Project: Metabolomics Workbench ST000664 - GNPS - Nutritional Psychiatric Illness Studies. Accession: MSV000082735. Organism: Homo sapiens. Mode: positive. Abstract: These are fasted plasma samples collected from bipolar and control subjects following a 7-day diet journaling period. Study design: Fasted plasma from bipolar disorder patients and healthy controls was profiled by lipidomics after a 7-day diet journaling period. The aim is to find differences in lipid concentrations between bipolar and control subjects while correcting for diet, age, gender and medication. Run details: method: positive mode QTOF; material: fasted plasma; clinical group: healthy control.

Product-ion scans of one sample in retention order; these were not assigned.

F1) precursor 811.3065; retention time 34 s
big peaks: 425.138 434.312 435.318
mid-size peaks: 436.319

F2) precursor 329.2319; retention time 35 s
big peaks: 155.069 255.110 275.200 293.204 293.238 297.124 311.215 311.227 311.245 329.235
mid-size peaks: 67.056 109.063 111.042 135.083 137.057 155.081 174.988 251.209 257.193 269.126 269.218 294.214

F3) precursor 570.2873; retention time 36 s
big peaks: 195.035 570.283
mid-size peaks: 116.967

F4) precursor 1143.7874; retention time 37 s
big peaks: 376.259 393.286 751.510 768.535
mid-size peaks: 1143.786

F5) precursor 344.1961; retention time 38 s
big peaks: 59.063 201.057 286.138 327.080 344.197
mid-size peaks: 85.030 98.985 115.051 135.046 327.020 327.209
small peaks: 151.055 152.061 161.137 215.022 251.002 285.196 327.003

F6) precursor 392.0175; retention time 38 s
big peaks: 288.048 331.053 332.043 375.247 376.262
mid-size peaks: 85.035 98.975 113.055 149.022 149.027 198.123 270.048 320.905 331.973 375.272

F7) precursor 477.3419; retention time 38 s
big peaks: 377.260 378.264
mid-size peaks: 100.111 376.257
small peaks: 101.117 293.216 372.942 376.284

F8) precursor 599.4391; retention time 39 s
big peaks: 287.139 599.434
mid-size peaks: 227.081
small peaks: 59.067 59.073

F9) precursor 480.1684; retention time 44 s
big peaks: 195.039 351.042 398.240 407.099 427.318 445.330 463.172 463.341
mid-size peaks: 116.967 279.215 295.226 313.237 329.248 343.279 349.231 376.252 391.297 398.263 399.315 409.311 427.339 463.366

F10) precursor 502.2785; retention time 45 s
big peaks: 502.279
mid-size peaks: 88.077 119.085 415.213 467.376 485.374
small peaks: 135.080 217.019 277.219 279.229 281.135 281.249 289.221 291.233 297.248 413.340 431.338 431.366 449.356 449.377 467.331 485.345

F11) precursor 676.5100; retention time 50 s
big peaks: 616.175 676.509
mid-size peaks: 659.482
small peaks: 117.092 175.133 617.176

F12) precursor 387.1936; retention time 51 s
big peaks: 175.016 314.124 331.130 370.187 387.194
mid-size peaks: 83.051 258.061 275.069 313.118
small peaks: 84.054 195.041 227.042 229.104 257.054 327.100 327.168

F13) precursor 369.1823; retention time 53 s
big peaks: 313.121
mid-size peaks: 83.052 227.049 257.050
small peaks: 55.057 116.970 123.084 133.039 175.028

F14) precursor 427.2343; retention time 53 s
big peaks: 59.063 427.234
mid-size peaks: 262.985 391.320
small peaks: 229.083 232.990 323.022 356.316 363.328 392.301

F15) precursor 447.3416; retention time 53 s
big peaks: 165.028 195.039 253.081 253.094 287.211 297.129 331.137 353.191 387.119 387.318 391.145 406.310 411.325 429.326
mid-size peaks: 59.062 116.966 147.119 241.065 280.966 365.138 371.069 389.228

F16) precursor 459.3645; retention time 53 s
big peaks: 59.063 281.236 299.261 338.974 339.233 356.170 356.189 378.348 388.331 401.234 406.339 415.002 424.351 442.354 442.373 459.364
mid-size peaks: 178.007 195.041 256.975 281.261 314.984 321.210

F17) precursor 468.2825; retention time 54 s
big peaks: 100.113 184.076 279.233 283.173 397.315 415.313 415.335 433.328 433.346 451.151 451.166 451.332 451.352
mid-size peaks: 177.105 215.913 291.228 387.316 395.116 405.356 414.334 414.354 450.332

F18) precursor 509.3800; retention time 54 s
big peaks: 195.035 267.202 337.025 393.068 393.091 409.300 438.345 449.151 449.252 450.144 456.336 474.357 474.371 474.397 492.375
mid-size peaks: 59.062 223.170 317.209 330.255 363.246 429.310 492.302

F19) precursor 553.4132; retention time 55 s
big peaks: 433.164 452.171 473.349 493.300 500.372 518.373 518.406 535.385 535.402 536.398 536.424
mid-size peaks: 88.078 333.204 363.276 379.284 433.017 472.397 482.370 493.187 517.375 517.412 553.411

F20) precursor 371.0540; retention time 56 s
big peaks: 59.064 116.968 134.985 175.019 195.034 259.072 315.131 315.145 329.009 371.055
mid-size peaks: 83.047 85.031 101.114 104.985 147.060 175.011 231.076 232.985 250.983 268.253 310.992 336.259

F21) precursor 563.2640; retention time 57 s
big peaks: 563.265
mid-size peaks: 59.063 195.034 503.306
small peaks: 116.961 458.921 502.985 503.091 503.132 503.156 503.191 521.308 545.413 546.372

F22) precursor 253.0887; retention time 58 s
big peaks: 59.063 116.969 195.036
mid-size peaks: 134.979 253.089
small peaks: 88.939 114.953

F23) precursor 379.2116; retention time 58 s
big peaks: 214.955 256.963 280.097 296.964
mid-size peaks: 59.065 149.028 154.934 172.944 196.940 216.971 232.978 257.002 258.942 258.970 279.097 318.998 335.267 361.227
small peaks: 258.957 274.996 276.982 280.109

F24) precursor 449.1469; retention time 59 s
big peaks: 337.026 393.089 449.143
mid-size peaks: 195.036 303.230 431.328 431.352
small peaks: 161.124 371.320

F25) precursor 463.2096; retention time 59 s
big peaks: 59.063 463.212
mid-size peaks: 195.041 376.244 376.268 445.327
small peaks: 201.184 427.330

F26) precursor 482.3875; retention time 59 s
big peaks: 283.176 401.344 411.325 429.336 447.340 447.365 465.356 465.379 482.393
mid-size peaks: 81.075 195.040 195.119 201.163 279.237 299.230 387.322 387.341 393.311 419.353 419.380 464.357 465.398

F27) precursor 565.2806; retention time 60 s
big peaks: 195.036 371.059 565.285
mid-size peaks: 59.062 268.945 329.010 443.340 505.128 505.301 505.320 506.229 509.217
small peaks: 237.084 505.199 505.345 508.373 535.951

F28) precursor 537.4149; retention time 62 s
big peaks: 195.037 417.160 477.281 484.388 502.385 502.403 519.399 537.407
mid-size peaks: 261.117 282.049 343.226 390.960 396.109 417.232 439.297 450.157 477.134 477.310 501.414 519.374 519.417 520.374

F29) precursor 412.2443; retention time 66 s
big peaks: 100.114 232.985 250.993 292.999 352.042 377.300
mid-size peaks: 83.085 100.128 148.889 149.023 159.114 217.021 218.026 292.041 359.298 395.246 395.281 395.325
small peaks: 59.062 218.016

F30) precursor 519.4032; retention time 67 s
big peaks: 86.096 104.108 184.072 185.073 195.042 232.985 256.964 501.301 501.331 501.383 502.207 519.401
mid-size peaks: 87.097 105.107 105.115 185.089 185.097 502.229
small peaks: 459.184
